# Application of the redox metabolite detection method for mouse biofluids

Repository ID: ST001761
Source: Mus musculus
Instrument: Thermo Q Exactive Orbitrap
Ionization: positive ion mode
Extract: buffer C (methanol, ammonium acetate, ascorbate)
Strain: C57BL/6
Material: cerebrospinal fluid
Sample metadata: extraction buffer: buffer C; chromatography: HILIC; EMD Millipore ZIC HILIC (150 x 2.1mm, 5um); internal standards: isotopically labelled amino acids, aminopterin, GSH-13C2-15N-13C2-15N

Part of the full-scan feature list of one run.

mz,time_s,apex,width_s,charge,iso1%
280.983,769,2.0e4,11,-,-
291.252,769,1.7e4,13,-,-
182.024,769,1.6e4,15,-,-
160.120,771,3.8e4,22,-,-
242.914,771,3.3e4,13,-,-
758.219,771,2.7e4,50,-,-
157.122,771,2.7e4,66,-,-
195.974,771,2.5e4,37,-,-
131.086,771,1.9e4,22,-,-
153.066,771,1.6e4,9,-,-
115.123,773,2.9e4,11,-,-
167.082,773,2.7e4,35,-,-
332.999,773,2.6e4,26,-,-
125.107,773,2.2e4,33,-,-
142.086,773,2.1e4,15,-,-
116.002,773,2.0e4,11,-,-
196.133,773,1.8e4,13,-,-
132.102,773,1.8e4,22,-,-
192.142,776,4.1e4,15,-,-
133.097,776,3.6e4,20,-,-
222.112,776,2.3e4,15,-,-
196.105,776,2.2e4,11,-,-
115.087,776,2.0e4,9,-,-
556.440,776,1.8e4,13,-,-
171.959,776,1.8e4,15,-,-
237.169,776,1.7e4,15,-,-
760.218,776,1.6e4,11,-,-
116.071,778,5.2e4,28,-,-
287.221,778,3.7e4,85,-,-
166.064,778,2.6e4,31,-,-
118.068,778,2.4e4,33,-,-
464.143,778,2.2e4,20,-,-
280.162,778,1.7e4,22,-,-
202.068,778,1.6e4,9,-,-
82.014,780,5.3e4,382,-,-
493.350,780,3.5e4,22,-,-
327.252,780,2.9e4,46,-,-
424.363,780,2.7e4,90,-,-
139.075,780,2.7e4,68,-,-
101.060,780,2.5e4,37,-,-
266.914,780,2.0e4,15,-,-
123.080,780,2.0e4,15,-,-
117.102,780,1.9e4,15,-,-
219.983,780,1.8e4,15,-,-
262.143,780,1.5e4,9,-,-
218.895,782,2.7e4,64,-,-
186.185,782,2.3e4,20,-,-
304.936,782,2.2e4,15,-,-
580.321,782,2.2e4,20,-,-
380.336,782,2.1e4,26,-,-
112.039,782,1.7e4,11,-,-
278.268,782,1.7e4,9,-,-
148.025,784,3.1e4,22,-,-
252.123,784,2.3e4,53,-,-
159.157,784,2.2e4,9,-,-
122.060,784,2.0e4,37,-,-
203.143,784,2.0e4,11,-,-
759.220,784,1.8e4,9,-,-
274.994,787,2.9e4,31,-,-
127.075,787,2.6e4,57,-,-
154.948,787,2.4e4,9,-,-
102.091,787,2.3e4,13,-,-
215.164,787,2.2e4,11,-,-
255.008,787,1.9e4,11,-,-
336.310,787,1.9e4,13,-,-
239.128,787,1.7e4,9,-,-
100.024,789,4.1e4,221,-,-
242.914,789,2.9e4,28,-,-
160.120,789,2.5e4,31,-,-
322.909,789,2.4e4,20,-,-
120.089,789,2.3e4,28,-,-
155.982,789,2.2e4,15,-,-
457.157,789,1.9e4,18,-,-
280.983,789,1.9e4,13,-,-
278.247,789,1.7e4,15,-,-
289.273,789,1.7e4,9,-,-
400.305,789,1.7e4,9,-,-
251.046,789,1.7e4,13,-,-
146.165,789,1.6e4,15,-,-
188.942,789,1.4e4,11,-,-
136.076,789,1.3e4,13,-,-
218.949,791,2.4e4,11,-,-
90.091,791,2.3e4,18,-,-
156.102,791,2.2e4,11,-,-
305.268,791,1.9e4,20,-,-
196.980,791,1.9e4,11,-,-
550.217,791,1.7e4,26,-,-
472.339,791,1.7e4,11,-,-
261.121,793,3.4e4,33,-,-
362.210,793,2.7e4,20,-,-
425.287,793,2.4e4,13,-,-
111.117,793,2.1e4,28,-,-
175.112,793,2.1e4,28,-,-
317.149,793,2.0e4,22,-,-
190.050,793,1.7e4,18,-,-
125.038,795,3.7e4,68,-,-
159.149,795,2.4e4,28,-,-
185.154,795,2.3e4,31,-,-
106.086,795,2.0e4,13,-,-
127.112,795,2.0e4,11,-,-
115.123,795,1.8e4,13,-,-
180.159,795,1.8e4,20,-,-
197.008,798,3.7e4,284,-,-
173.153,798,2.5e4,28,-,-
230.140,798,2.5e4,9,-,-
180.044,798,2.4e4,31,-,-
116.071,798,2.1e4,11,-,-
405.299,798,1.8e4,15,-,-
189.135,800,3.3e4,13,-,-
237.169,800,2.6e4,20,-,-
225.196,800,2.5e4,11,-,-
168.138,800,2.4e4,31,-,-
292.908,800,2.2e4,28,-,-
144.102,800,2.2e4,20,-,-
358.979,800,2.1e4,9,-,-
449.366,800,2.1e4,9,-,-
158.173,800,1.9e4,9,-,-
164.136,800,1.8e4,11,-,-
146.165,800,1.7e4,9,-,-
166.064,800,1.7e4,9,-,-
186.912,800,1.5e4,9,-,-
196.105,802,2.5e4,15,-,-
374.062,802,2.4e4,9,-,-
164.920,802,2.2e4,20,-,-
759.221,802,2.2e4,15,-,-
230.175,802,2.0e4,15,-,-
174.001,802,1.3e4,13,-,-
166.046,804,2.6e4,9,-,-
612.181,804,2.6e4,35,-,-
143.082,804,1.9e4,9,-,-
161.128,806,8.0e4,24,-,-
294.227,806,3.2e4,251,-,-
195.974,806,3.2e4,182,-,-
220.182,806,3.0e4,33,-,-
758.219,806,2.7e4,35,-,-
101.071,806,2.4e4,18,-,-
256.983,806,1.8e4,13,-,-
185.154,806,1.8e4,13,-,-
236.897,808,3.9e4,239,-,-
180.110,808,2.7e4,46,-,-
340.267,808,2.5e4,22,-,-
304.899,808,2.0e4,24,-,-
157.028,808,1.6e4,9,-,-
91.054,808,1.6e4,13,-,-
220.919,811,3.1e4,72,-,-
236.113,811,2.6e4,22,-,-
372.065,811,2.3e4,42,-,-
226.097,811,2.1e4,18,-,-
221.017,811,1.9e4,18,-,-
139.050,813,8.2e4,258,-,-
185.092,813,7.1e4,11,-,-
167.082,813,5.7e4,20,-,-
98.984,813,4.4e4,13,-,-
180.087,813,4.3e4,18,-,-
129.066,813,4.0e4,13,-,-
415.211,813,3.6e4,98,-,-
112.039,813,3.3e4,13,-,-
184.181,813,3.0e4,9,-,-
312.167,813,2.8e4,20,-,-
186.185,813,2.8e4,26,-,-
238.180,813,2.6e4,63,-,-
211.169,813,2.4e4,50,-,-
115.123,813,2.4e4,9,-,-
106.086,813,2.3e4,11,-,-
297.057,813,2.2e4,37,-,-
127.112,813,2.1e4,11,-,-
115.075,813,2.0e4,18,-,-
84.044,813,1.9e4,13,-,-
156.077,815,3.2e4,22,-,-
154.086,815,2.8e4,13,-,-
128.071,815,2.6e4,26,-,-
242.914,815,2.4e4,15,-,-
109.101,815,2.4e4,15,-,-
317.149,815,2.4e4,15,-,-
197.154,815,2.1e4,39,-,-
225.196,815,1.8e4,11,-,-
126.091,815,1.4e4,9,-,-
179.064,817,3.4e4,184,-,-
190.050,817,2.4e4,18,-,-
311.945,817,1.8e4,9,-,-
120.024,817,1.7e4,9,-,-
166.097,819,3.5e4,79,-,-
408.272,819,3.4e4,144,-,-
465.376,819,3.3e4,24,-,-
415.042,819,3.3e4,28,-,-
170.118,819,2.6e4,39,-,-
380.336,819,2.6e4,18,-,-
521.381,819,2.4e4,28,-,-
362.210,819,2.2e4,31,-,-
493.349,822,3.3e4,69,-,-
250.051,822,3.2e4,28,-,-
444.331,822,3.0e4,28,-,-
157.122,822,2.8e4,9,-,-
352.921,822,1.6e4,9,-,-
218.895,824,3.1e4,170,-,-
244.190,824,2.5e4,48,-,-
268.190,824,2.3e4,37,-,-
237.169,824,2.1e4,20,-,-
218.949,824,2.0e4,13,-,-
236.112,824,2.0e4,13,-,-
220.177,824,1.7e4,13,-,-
120.972,826,6.0e4,273,-,-
316.188,826,4.6e4,153,-,-
125.038,826,3.5e4,34,-,-
350.326,826,3.4e4,24,-,-
488.300,826,2.4e4,15,-,-
215.164,826,2.2e4,22,-,-
132.102,826,2.2e4,18,-,-
240.142,826,2.2e4,9,-,-
327.252,826,2.1e4,18,-,-
304.899,826,2.1e4,13,-,-
278.269,826,1.9e4,20,-,-
417.238,826,1.8e4,15,-,-
275.258,826,1.7e4,13,-,-
212.164,828,2.7e4,35,-,-
138.055,828,2.7e4,57,-,-
261.121,828,2.6e4,18,-,-
188.129,828,1.8e4,15,-,-
284.149,828,1.6e4,11,-,-
280.983,833,2.8e4,9,-,-
127.087,833,1.6e4,22,-,-
266.914,835,2.3e4,168,-,-
180.087,835,2.1e4,16,-,-
261.946,835,1.7e4,15,-,-
122.006,837,5.7e4,322,-,-
280.162,837,1.9e4,13,-,-
350.326,841,3.5e4,56,-,-
74.094,841,2.7e4,46,-,-
267.112,841,1.9e4,14,-,-
482.404,843,3.3e4,78,-,-
355.154,843,2.9e4,69,-,-
225.052,843,2.8e4,14,-,-
521.381,843,2.7e4,44,-,-
156.077,843,2.3e4,22,-,-
708.487,843,2.1e4,14,-,-
247.226,843,2.1e4,32,-,-
239.128,843,2.1e4,13,-,-
358.200,843,2.1e4,13,-,-
439.220,843,1.8e4,15,-,-
557.246,844,5.3e4,100,-,-
368.424,844,3.8e4,61,-,-
468.389,844,3.2e4,52,-,-
327.252,844,2.6e4,19,-,-
196.133,844,2.1e4,27,-,-
400.254,844,2.0e4,8,-,-
425.287,844,2.0e4,12,-,-
431.384,844,1.8e4,11,-,-
98.984,846,3.8e4,26,-,-
84.081,846,2.6e4,17,-,-
251.070,846,2.1e4,35,-,-
413.265,846,2.1e4,8,-,-
120.089,846,1.6e4,19,-,-
129.102,847,5.1e4,21,-,-
231.069,847,4.0e4,17,-,-
116.053,847,3.4e4,114,-,-
236.113,847,2.9e4,30,-,-
297.040,847,2.6e4,9,-,-
464.143,847,2.5e4,43,-,-
291.252,847,2.0e4,21,-,-
79.021,847,1.8e4,8,-,-
212.986,847,1.6e4,15,-,-
131.107,847,1.4e4,15,-,-
169.095,849,6.2e4,21,-,-
154.123,849,3.6e4,28,-,-
614.482,849,2.9e4,26,-,-
570.456,849,2.7e4,109,-,-
280.162,849,2.5e4,229,-,-
209.075,849,2.4e4,15,-,-
177.109,849,2.3e4,11,-,-
202.069,849,2.0e4,35,-,-
404.235,849,1.9e4,20,-,-
174.112,849,1.9e4,6,-,-
170.093,849,1.6e4,15,-,-
191.103,849,1.4e4,9,-,-
476.394,850,3.7e4,129,-,-
199.091,850,3.1e4,23,-,-
424.363,850,2.8e4,51,-,-
183.138,850,2.3e4,27,-,-
261.121,850,2.3e4,30,-,-
188.129,850,2.2e4,68,-,-
417.039,850,2.2e4,21,-,-
163.112,850,1.9e4,72,-,-
227.200,850,1.4e4,11,-,-
199.123,850,1.3e4,11,-,-
222.112,852,2.7e4,68,-,-
251.046,852,2.4e4,60,-,-
221.017,852,2.3e4,28,-,-
305.268,852,2.0e4,53,-,-
300.201,852,1.6e4,8,-,-
200.164,853,4.5e4,515,-,-
289.273,853,2.2e4,38,-,-
448.349,853,2.0e4,17,-,-
191.128,853,2.0e4,21,-,-
133.101,853,1.8e4,29,-,-
187.133,853,1.6e4,29,-,-
415.042,855,4.2e4,15,-,-
84.044,855,2.0e4,20,-,-
550.217,855,1.9e4,24,-,-
129.066,855,1.6e4,15,-,-
139.087,855,1.5e4,8,-,-
499.205,855,1.4e4,15,-,-
230.175,856,3.3e4,51,-,-
535.264,856,3.2e4,154,-,-
394.352,856,3.0e4,101,-,-
457.157,856,2.8e4,40,-,-
312.167,856,2.7e4,83,-,-
230.140,856,2.6e4,86,-,-
380.336,856,2.3e4,62,-,-
261.946,856,2.3e4,29,-,-
213.185,856,2.1e4,24,-,-
137.025,856,2.1e4,15,-,-
166.144,856,2.0e4,14,-,-
314.146,856,2.0e4,33,-,-
142.134,856,2.0e4,45,-,-
278.247,856,1.9e4,14,-,-
336.310,856,1.9e4,31,-,-
621.439,856,1.8e4,33,-,-
140.143,856,1.7e4,23,-,-
221.138,856,1.6e4,17,-,-
221.074,856,1.6e4,11,-,-
221.003,856,1.5e4,15,-,-
167.081,858,2.3e4,179,-,-
200.201,858,1.8e4,24,-,-
129.091,858,1.6e4,24,-,-
182.024,858,1.5e4,8,-,-
143.082,859,2.0e4,23,-,-
166.064,861,2.3e4,91,-,-
278.268,861,2.1e4,41,-,-
166.046,861,2.0e4,51,-,-
686.200,861,1.8e4,15,-,-
154.050,861,1.6e4,18,-,-
118.065,861,1.4e4,20,-,-
137.984,862,3.8e4,50,-,-
460.269,862,2.3e4,42,-,-
292.908,862,2.2e4,8,-,-
250.994,862,1.3e4,15,-,-
425.287,864,1.9e4,27,-,-
120.089,865,1.9e4,30,-,-
137.096,865,1.8e4,14,-,-
195.138,865,1.7e4,20,-,-
96.957,867,6.1e4,428,-,-
244.933,867,3.4e4,56,-,-
173.117,867,2.2e4,48,-,-
187.097,867,1.8e4,15,-,-
240.096,867,1.7e4,14,-,-
340.881,867,1.7e4,17,-,-
140.959,868,3.3e4,205,-,-
106.086,868,2.9e4,234,-,-
146.165,868,2.3e4,50,-,-
556.441,868,2.0e4,8,-,-
362.210,868,1.9e4,48,-,-
336.105,868,1.7e4,23,-,-
187.945,868,1.6e4,17,-,-
147.076,868,1.6e4,8,-,-
208.133,868,1.6e4,12,-,-
170.093,868,1.3e4,11,-,-
758.219,870,3.3e4,79,-,-
118.068,870,2.7e4,200,-,-
297.058,870,2.0e4,35,-,-
136.112,870,1.8e4,41,-,-
354.285,870,1.4e4,12,-,-
150.128,871,4.4e4,137,-,-
472.339,871,2.3e4,48,-,-
188.942,871,2.1e4,26,-,-
159.157,871,2.1e4,67,-,-
213.185,871,1.5e4,15,-,-
180.087,871,1.4e4,21,-,-
252.159,873,3.5e4,157,-,-
512.415,873,2.4e4,38,-,-
332.999,873,2.3e4,45,-,-
79.021,873,2.1e4,60,-,-
153.102,873,2.0e4,26,-,-
327.253,873,1.9e4,23,-,-
275.164,873,1.9e4,21,-,-
187.132,873,1.7e4,15,-,-
170.129,873,1.6e4,21,-,-
179.990,873,1.6e4,12,-,-
116.016,873,1.5e4,18,-,-
344.892,873,1.5e4,11,-,-
156.077,873,1.4e4,12,-,-
139.050,874,5.7e4,116,-,-
74.094,874,4.0e4,17,-,-
198.112,874,3.8e4,42,-,-
175.112,874,3.1e4,90,-,-
75.093,874,3.1e4,154,-,-
488.300,874,3.0e4,36,-,-
170.165,874,2.3e4,62,-,-
417.238,874,2.2e4,48,-,-
143.048,874,1.8e4,24,-,-
74.079,874,1.8e4,51,-,-
99.055,874,1.7e4,17,-,-
115.112,876,4.0e4,88,-,-
212.164,876,3.0e4,277,-,-
317.149,876,3.0e4,63,-,-
117.102,876,2.5e4,84,-,-
137.071,876,2.5e4,51,-,-
322.909,876,2.4e4,130,-,-
234.149,876,2.3e4,108,-,-
126.091,876,2.1e4,45,-,-
164.136,876,1.9e4,36,-,-
